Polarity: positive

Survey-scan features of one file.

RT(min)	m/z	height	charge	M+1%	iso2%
2.59	137.062	1.2e2	-	-	-
2.60	137.060	1.0e2	-	-	-
2.62	368.083	8.9e1	-	-	-
2.64	384.096	2.2e2	-	-	-
2.73	219.127	2.5e2	-	-	-
2.78	219.044	9.2e1	-	-	-
2.84	219.044	8.6e1	-	-	-
2.85	203.135	1.5e2	-	-	-
2.93	474.142	7.3e2	1	31	6
2.93	319.121	1.3e2	-	-	-
3.04	298.083	3.8e2	1	16	-
3.06	501.090	1.7e2	-	-	-
3.10	235.135	2.0e2	-	-	-
3.10	229.148	9.5e1	-	-	-
3.15	448.163	8.8e2	1	26	5
3.20	189.070	1.6e2	-	-	-
3.20	205.092	4.0e2	-	-	-
3.22	307.157	1.6e2	-	-	-
3.26	561.200	3.5e2	1	28	-
3.35	231.163	2.7e2	1	18	-
3.36	757.148	1.4e2	-	-	-
3.37	730.101	1.1e2	-	-	-
3.47	787.172	1.7e2	-	-	-
3.50	158.961	8.3e1	1	9	-
3.52	611.115	1.5e2	-	-	-
3.55	347.113	2.0e2	-	-	-
3.55	702.147	1.1e2	-	-	-
3.56	117.094	1.0e2	-	-	-
3.57	438.163	9.7e1	-	-	-
3.59	436.147	1.1e2	-	-	-
3.61	582.111	2.3e3	1	29	9
3.61	1161.181	2.3e2	-	-	-
3.61	580.099	1.5e2	-	-	-
3.61	563.093	1.4e2	-	-	-
3.61	613.091	1.1e2	-	-	-
3.61	608.056	8.6e1	2	52	-
3.64	438.161	1.4e2	-	-	-
3.65	177.051	1.5e2	-	-	-
3.67	449.079	1.2e2	-	-	-
3.67	467.089	1.1e2	-	-	-
3.71	401.136	1.2e2	1	37	-
3.78	595.117	3.6e2	1	31	-
3.79	265.145	9.9e1	1	29	-
3.81	581.090	5.9e3	-	-	-
3.81	582.109	2.5e3	1	31	7
3.82	579.091	1.1e2	-	-	-
3.85	408.158	1.7e2	-	-	-
3.85	406.141	1.1e2	1	31	-
3.86	1161.189	2.4e2	-	-	-
3.86	563.095	1.9e2	-	-	-
3.86	580.101	1.6e2	-	-	-
3.86	613.095	1.5e2	-	-	-
3.87	245.178	2.1e2	-	-	-
3.89	566.114	2.7e3	1	31	8
3.89	547.104	2.6e2	-	-	-
3.90	233.078	1.1e2	-	-	-
3.91	723.027	9.9e1	-	-	-
3.92	612.120	4.0e3	1	33	9
3.92	1221.200	2.1e2	1	54	-
3.92	1274.097	1.1e2	-	-	-
3.93	449.077	3.2e2	1	27	-
3.93	610.110	2.5e2	-	-	-
3.93	643.100	1.6e2	1	34	-
3.93	665.027	1.5e2	1	42	-
3.93	613.391	8.8e1	-	-	-
3.94	664.021	1.6e2	-	-	-
3.94	515.099	1.2e2	-	-	-
3.97	757.150	1.8e2	1	30	-
3.98	422.131	1.1e2	-	-	-
3.99	291.166	9.5e1	-	-	-
4.00	595.119	7.0e2	1	25	7
4.00	581.107	2.1e2	-	-	-
4.01	337.038	2.1e2	-	-	-
4.04	652.758	1.7e2	2	63	-
4.07	547.103	1.8e2	-	-	-
4.08	565.105	4.6e3	1	50	14
4.08	729.985	2.4e2	1	63	-
4.08	727.151	2.3e2	1	34	-
4.08	1068.017	1.6e2	1	84	35
4.08	677.080	1.1e2	-	-	-
4.08	437.963	1.1e2	-	-	-
4.08	701.040	8.7e1	-	-	-
4.09	787.163	1.6e2	-	-	-
4.09	433.990	1.1e2	1	24	-
4.12	449.068	2.8e3	-	-	-
4.12	450.081	9.4e2	1	27	-
4.12	431.072	1.0e2	-	-	-
4.13	448.073	1.5e2	-	-	-
4.16	566.115	3.6e3	1	31	7
4.16	547.104	4.0e2	1	32	-
4.16	1129.198	2.0e2	1	55	-
4.16	1693.284	1.2e2	1	84	-
4.17	1182.104	1.1e2	1	104	-
4.17	587.092	1.0e2	-	-	-
4.27	236.171	5.5e2	-	-	-
4.29	596.123	5.6e3	1	39	10
4.29	1242.120	1.8e2	1	96	56
4.29	596.368	8.5e1	-	-	-
4.30	433.087	6.5e2	1	24	-
4.30	648.031	2.3e2	-	-	-
4.30	649.035	1.8e2	1	32	28
4.30	617.099	1.1e2	1	35	-
4.30	552.273	9.7e1	-	-	-
4.34	480.188	9.4e2	1	29	-
4.36	741.145	1.1e2	-	-	-
4.38	179.068	1.6e2	-	-	-
4.38	197.076	9.3e1	-	-	-
4.39	565.112	4.9e2	1	22	-
4.40	757.131	6.7e3	1	46	14
4.41	787.140	6.0e3	1	41	13
4.41	628.442	1.3e2	-	-	-
4.42	625.092	9.0e3	-	-	-
4.42	626.129	5.4e3	1	34	9
4.42	482.205	6.6e2	1	25	-
4.42	463.092	3.0e2	1	28	-
4.42	1411.247	1.3e2	-	-	-
4.42	1302.139	1.0e2	1	122	-
4.43	678.034	1.6e2	-	-	-
4.43	679.042	1.3e2	1	39	-
4.46	480.192	7.5e2	1	33	-
4.50	483.213	1.6e2	1	19	-
4.51	801.156	1.5e2	-	-	-
4.52	683.090	1.0e3	1	33	10
4.52	653.082	1.0e2	-	-	-
4.54	158.962	8.7e1	-	-	-
4.55	279.159	1.1e2	-	-	-
4.56	433.083	9.6e2	1	30	-
4.58	757.134	1.9e2	1	32	-
4.58	609.137	1.1e2	1	32	-
4.62	347.151	1.9e2	-	-	-
4.62	370.225	8.6e1	-	-	-
4.63	339.052	5.1e2	-	-	-
4.64	595.123	1.4e2	-	-	-
4.65	503.154	8.4e2	1	29	-
4.65	311.114	2.6e2	-	-	-
4.65	341.121	2.1e2	-	-	-
4.65	538.190	1.4e2	-	-	-
4.65	358.123	8.5e1	-	-	-
4.66	757.135	5.8e2	1	42	12
4.66	593.107	1.6e2	1	33	-
4.66	323.115	1.4e2	-	-	-
4.66	520.156	1.2e2	-	-	-
4.68	609.132	1.1e2	-	-	-
4.68	147.043	3.6e2	-	-	-
4.68	787.148	1.9e2	1	47	-
4.68	165.054	1.0e2	-	-	-
4.69	331.137	1.6e2	-	-	-
4.71	463.090	1.2e3	-	-	-
4.74	449.079	3.8e2	-	-	-
4.74	339.055	2.6e2	1	23	-
4.74	655.139	1.3e2	-	-	-
4.74	831.161	1.1e2	-	-	-
4.77	321.041	1.1e2	-	-	-
4.84	147.044	1.5e2	1	16	-
4.85	802.159	5.3e3	1	33	9
4.85	177.054	9.8e1	-	-	-
4.86	741.135	8.0e3	1	37	12
4.86	493.098	1.2e3	1	32	-
4.86	1571.276	1.0e2	1	69	42
4.87	331.061	1.1e3	-	-	-
4.87	332.069	2.8e2	-	-	-
4.88	771.115	1.2e4	-	-	-
4.88	772.146	8.4e3	1	31	7
4.88	1541.269	1.5e2	1	83	48
4.89	824.065	1.2e2	-	-	-
4.89	793.125	1.1e2	-	-	-
4.90	385.103	1.7e2	1	23	-
4.91	655.135	9.1e2	1	32	9
4.91	347.058	2.7e2	-	-	-
4.91	509.095	1.4e2	-	-	-
4.94	207.060	9.2e1	-	-	-
4.95	515.116	2.9e2	1	39	-
4.96	567.128	8.4e1	-	-	-
4.98	347.058	3.6e2	1	17	-
4.99	671.132	4.4e2	1	33	-
5.02	569.272	1.1e2	2	71	-
5.03	639.140	2.4e3	1	31	9
5.06	655.136	1.3e2	-	-	-
5.09	347.060	2.4e2	1	19	-
5.09	509.095	1.9e2	-	-	-
5.10	577.113	8.2e2	1	30	-
5.12	625.129	7.0e2	1	33	9
5.12	317.015	2.2e2	-	-	-
5.12	741.142	1.4e3	1	40	12
5.15	801.158	3.6e2	1	41	18
5.15	787.146	9.5e1	-	-	-
5.17	771.150	1.2e3	1	41	13
5.18	639.145	1.3e2	-	-	-
5.23	209.150	1.2e2	-	-	-
5.23	353.066	7.0e2	1	21	5
5.26	859.118	9.7e2	1	45	-
5.29	494.092	2.1e3	-	-	-
5.29	985.173	1.9e3	1	51	19
5.29	495.107	7.0e2	1	21	-
5.29	492.097	1.6e2	-	-	-
5.29	1038.075	1.2e2	1	88	-
5.31	829.109	1.3e2	-	-	-
5.33	463.094	4.8e2	1	24	-
5.33	214.177	1.7e2	-	-	-
5.35	191.139	1.2e2	-	-	-
